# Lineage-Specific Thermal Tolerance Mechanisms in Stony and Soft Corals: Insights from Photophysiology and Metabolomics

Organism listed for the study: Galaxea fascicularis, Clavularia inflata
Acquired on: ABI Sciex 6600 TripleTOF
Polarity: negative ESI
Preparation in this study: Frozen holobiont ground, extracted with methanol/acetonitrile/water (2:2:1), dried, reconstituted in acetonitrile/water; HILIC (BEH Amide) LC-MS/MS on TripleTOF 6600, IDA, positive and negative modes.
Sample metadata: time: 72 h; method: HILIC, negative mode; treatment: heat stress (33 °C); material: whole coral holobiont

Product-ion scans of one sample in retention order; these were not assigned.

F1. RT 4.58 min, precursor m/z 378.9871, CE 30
59.0138	55
177.0114	24
220.9973	40
258.9661	100

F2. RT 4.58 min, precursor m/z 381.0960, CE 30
149.1039	68
217.0049	82
319.0579	100

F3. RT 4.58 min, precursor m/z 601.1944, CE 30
323.0892	23
360.6769	16
601.1965	100

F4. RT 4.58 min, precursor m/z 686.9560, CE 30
677.9580	100

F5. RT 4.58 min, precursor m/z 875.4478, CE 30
559.1852	10
653.3499	5
815.4314	100

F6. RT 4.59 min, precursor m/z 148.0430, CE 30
46.9980	100

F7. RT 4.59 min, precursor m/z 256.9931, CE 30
59.0159	100
114.9748	87
130.9980	37

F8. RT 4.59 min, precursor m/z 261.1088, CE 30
59.0126	37
87.0576	100
98.9615	95

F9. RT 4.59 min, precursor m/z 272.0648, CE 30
59.0134	8
61.9889	100
130.0864	87

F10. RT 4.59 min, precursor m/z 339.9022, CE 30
248.9771	100

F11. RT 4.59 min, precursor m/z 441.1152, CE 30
201.0285	100
217.0035	84
286.0589	37
308.0612	29
352.0508	31

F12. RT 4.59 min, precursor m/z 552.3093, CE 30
552.3308	100

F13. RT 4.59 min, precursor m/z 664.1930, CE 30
61.9882	100

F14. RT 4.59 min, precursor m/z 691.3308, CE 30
256.0711	10
273.1099	4
590.2659	29
647.3099	100
691.3333	88

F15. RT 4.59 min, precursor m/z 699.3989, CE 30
655.3618	100
699.4054	57

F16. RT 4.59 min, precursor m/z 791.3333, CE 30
791.2872	4
791.3109	12
791.3436	100

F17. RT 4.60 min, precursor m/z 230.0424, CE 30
46.9974	54
59.0180	100
61.9912	41

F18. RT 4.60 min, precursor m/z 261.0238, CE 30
59.0110	21
87.0561	47
96.9560	18
98.9958	100
117.0061	20
261.0239	44

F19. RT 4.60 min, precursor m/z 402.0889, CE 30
61.9889	100
62.8009	6
313.8814	21

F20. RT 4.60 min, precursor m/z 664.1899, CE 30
61.9886	100

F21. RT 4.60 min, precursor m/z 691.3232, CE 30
590.2896	18
647.3023	100
647.3423	8
691.3259	57

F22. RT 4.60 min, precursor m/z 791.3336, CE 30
264.0377	2
264.7605	3
265.0298	4
791.3383	100

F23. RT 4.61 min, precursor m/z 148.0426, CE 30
46.9980	100

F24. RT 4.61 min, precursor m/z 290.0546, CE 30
46.9951	100
46.9987	33
130.0891	28

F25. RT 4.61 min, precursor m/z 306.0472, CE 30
46.9962	100
148.0432	44

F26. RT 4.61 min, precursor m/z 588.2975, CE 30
384.2157	8
384.2397	30
552.3170	100

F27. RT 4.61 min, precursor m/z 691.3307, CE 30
273.1114	3
572.2661	6
590.2838	13
647.3054	84
691.3304	100

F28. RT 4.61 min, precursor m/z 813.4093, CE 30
397.1374	15
559.1630	27
559.1836	47
577.1950	18
813.4128	100

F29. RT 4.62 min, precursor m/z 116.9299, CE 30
99.9279	100

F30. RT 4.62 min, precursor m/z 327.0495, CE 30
61.9894	100

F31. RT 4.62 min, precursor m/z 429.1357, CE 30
61.9957	70
280.9968	100

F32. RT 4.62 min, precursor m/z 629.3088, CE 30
301.1501	29
585.2876	8
629.3056	100

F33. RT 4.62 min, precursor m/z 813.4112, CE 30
559.1725	25
559.1935	83
813.4066	100

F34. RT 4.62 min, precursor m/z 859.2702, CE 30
728.2058	100
728.2552	20

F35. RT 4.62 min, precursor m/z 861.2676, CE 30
730.2065	100
730.2403	8
861.2739	6

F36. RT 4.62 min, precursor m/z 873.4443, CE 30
559.1906	37
577.2253	7
753.3821	14
813.4093	100
873.4337	15

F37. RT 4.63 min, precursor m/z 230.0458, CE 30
46.9981	100
61.9901	77

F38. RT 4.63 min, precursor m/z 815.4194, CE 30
397.1415	7
415.1353	5
559.1841	85
577.1844	3
577.1974	6
653.3737	13
779.3039	5
815.4294	100

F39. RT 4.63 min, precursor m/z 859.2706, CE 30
728.2065	100
728.2469	6
859.2717	14

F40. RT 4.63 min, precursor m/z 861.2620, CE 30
730.1985	100
730.2368	14
861.2610	14

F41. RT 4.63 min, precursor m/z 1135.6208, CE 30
1135.5773	11
1135.6187	100

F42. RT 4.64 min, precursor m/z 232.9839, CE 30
61.9890	100
128.9145	32
136.9413	33
154.9512	44

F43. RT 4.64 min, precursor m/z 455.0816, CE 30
455.2229	33
455.2648	100

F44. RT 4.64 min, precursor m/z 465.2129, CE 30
145.0973	21
260.0653	28
292.1674	20
465.2155	100

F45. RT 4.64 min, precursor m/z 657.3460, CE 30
61.9904	100

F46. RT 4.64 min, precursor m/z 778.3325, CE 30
675.2899	27
675.3120	100
687.3223	28
705.3100	84
705.3331	74
734.2825	47
760.3253	48

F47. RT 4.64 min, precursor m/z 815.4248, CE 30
559.1898	35
577.2054	8
779.3411	17
815.4218	100

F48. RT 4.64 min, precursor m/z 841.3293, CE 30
675.3008	20
705.3306	54
778.3033	36
778.3495	100
841.3333	7

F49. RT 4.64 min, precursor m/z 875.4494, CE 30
559.1765	9
559.1996	8
577.1803	4
815.4335	100

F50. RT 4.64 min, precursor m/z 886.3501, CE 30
610.3348	30
776.4037	21
815.4485	13
842.3613	22
886.3395	100

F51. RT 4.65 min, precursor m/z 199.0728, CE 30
43.0016	30
59.0150	71
61.9882	64
73.0128	30
116.9275	87
116.9502	100

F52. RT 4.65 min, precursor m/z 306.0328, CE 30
46.9963	95
59.0137	6
61.9871	7
84.9531	10
138.0532	13
148.0411	100
156.9841	18
226.0724	27
229.9778	5

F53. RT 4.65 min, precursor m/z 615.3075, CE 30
61.9896	100
411.2813	12
552.3151	65
615.3111	11

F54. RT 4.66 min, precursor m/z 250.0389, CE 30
61.9857	67
79.9589	67
80.9633	77
136.9958	100

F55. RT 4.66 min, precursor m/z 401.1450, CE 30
59.0157	100
96.0087	24
141.0678	39
177.0020	87
189.0732	90
258.9593	52

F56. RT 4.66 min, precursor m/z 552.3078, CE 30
61.9896	10
311.1366	43
411.2685	75
411.2848	100
552.2997	58

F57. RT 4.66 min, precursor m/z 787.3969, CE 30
397.1342	9
559.1855	63
577.2053	15
625.3364	6
787.3990	100

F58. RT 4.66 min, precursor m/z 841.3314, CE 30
675.3069	9
705.3167	26
705.3431	13
778.3373	100
841.3260	40

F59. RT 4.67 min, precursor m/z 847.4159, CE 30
559.1925	17
577.2058	3
787.4009	100

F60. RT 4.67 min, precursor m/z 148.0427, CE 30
46.9974	100

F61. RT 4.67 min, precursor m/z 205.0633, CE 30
46.9969	100
59.0164	8
113.0718	45

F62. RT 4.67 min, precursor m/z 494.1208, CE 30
154.0172	100

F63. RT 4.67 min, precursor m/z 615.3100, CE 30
61.9897	100
154.0331	16
155.0117	16
552.3191	92
615.3068	16

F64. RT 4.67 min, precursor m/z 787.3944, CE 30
397.1228	1
415.1357	4
559.1841	42
559.2499	4
577.2031	19
625.3411	3
787.4005	100

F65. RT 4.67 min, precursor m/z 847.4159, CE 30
559.1947	19
577.2015	4
787.3964	100

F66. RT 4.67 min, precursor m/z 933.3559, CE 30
154.0180	100
268.5557	8

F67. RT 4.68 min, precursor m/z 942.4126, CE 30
154.0149	100
942.4220	5

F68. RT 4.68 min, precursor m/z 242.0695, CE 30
61.9892	100
242.0701	4

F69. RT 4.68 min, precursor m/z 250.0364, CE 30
79.9560	22
80.9668	22
94.0290	24
186.0222	100

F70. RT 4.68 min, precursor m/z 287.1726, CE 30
113.0740	18
142.9783	100
227.2024	25
245.1474	52

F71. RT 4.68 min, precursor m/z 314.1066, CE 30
59.0124	29
61.9873	10
240.0704	97
253.9824	100

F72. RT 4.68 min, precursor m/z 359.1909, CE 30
59.0147	33
87.0552	10
88.0389	5
154.0183	4
156.9782	9
173.0133	28
201.0263	16
214.1612	10
217.0038	100

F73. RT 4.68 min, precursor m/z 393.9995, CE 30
145.0117	34
154.0179	100
236.0064	66
236.0384	29
251.9858	90
334.0845	17

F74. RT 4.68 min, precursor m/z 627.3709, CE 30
154.0139	34
609.3471	100
627.3775	76

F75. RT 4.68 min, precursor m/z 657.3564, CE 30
61.9901	73
594.3503	100

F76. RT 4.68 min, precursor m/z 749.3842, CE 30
154.0172	100

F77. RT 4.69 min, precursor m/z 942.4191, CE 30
154.0187	100

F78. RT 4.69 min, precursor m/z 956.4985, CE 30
79.2755	100

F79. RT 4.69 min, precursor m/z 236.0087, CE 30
61.9921	37
79.9572	26
80.9674	9
118.9665	16
132.9866	42
154.0211	100

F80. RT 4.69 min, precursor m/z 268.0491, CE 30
79.9604	100
121.0013	27
196.0292	52
250.0442	79

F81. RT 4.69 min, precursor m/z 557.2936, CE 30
154.0209	10
513.2632	100

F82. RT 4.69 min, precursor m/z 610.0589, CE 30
162.9162	9
454.0238	53
456.0303	100
456.0498	43
458.0379	43
500.0304	30
500.0539	22
502.0196	30
532.0382	15
532.0625	8
534.0372	31

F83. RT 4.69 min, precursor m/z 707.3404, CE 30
154.0167	100

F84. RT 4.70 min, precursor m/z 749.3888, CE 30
154.0168	100

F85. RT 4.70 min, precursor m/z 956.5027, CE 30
956.3789	3
956.4304	4
956.5137	100
956.5692	3

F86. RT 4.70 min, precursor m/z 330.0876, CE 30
61.9884	20
156.0117	32
172.1027	100
256.0451	81

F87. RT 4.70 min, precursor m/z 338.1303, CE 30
58.9943	9
61.9923	5
154.0196	35
156.0135	12
248.9784	100

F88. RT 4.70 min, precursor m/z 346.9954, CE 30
61.9882	14
154.0178	100
155.0146	8
209.9679	23
248.9788	76

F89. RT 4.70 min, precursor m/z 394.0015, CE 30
154.0189	100
236.0051	57
251.9925	98
288.0773	84
302.0476	86

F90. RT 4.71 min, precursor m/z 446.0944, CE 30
265.1503	39
266.1384	23
446.0976	100

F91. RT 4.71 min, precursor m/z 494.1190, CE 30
154.0176	100
200.0499	8
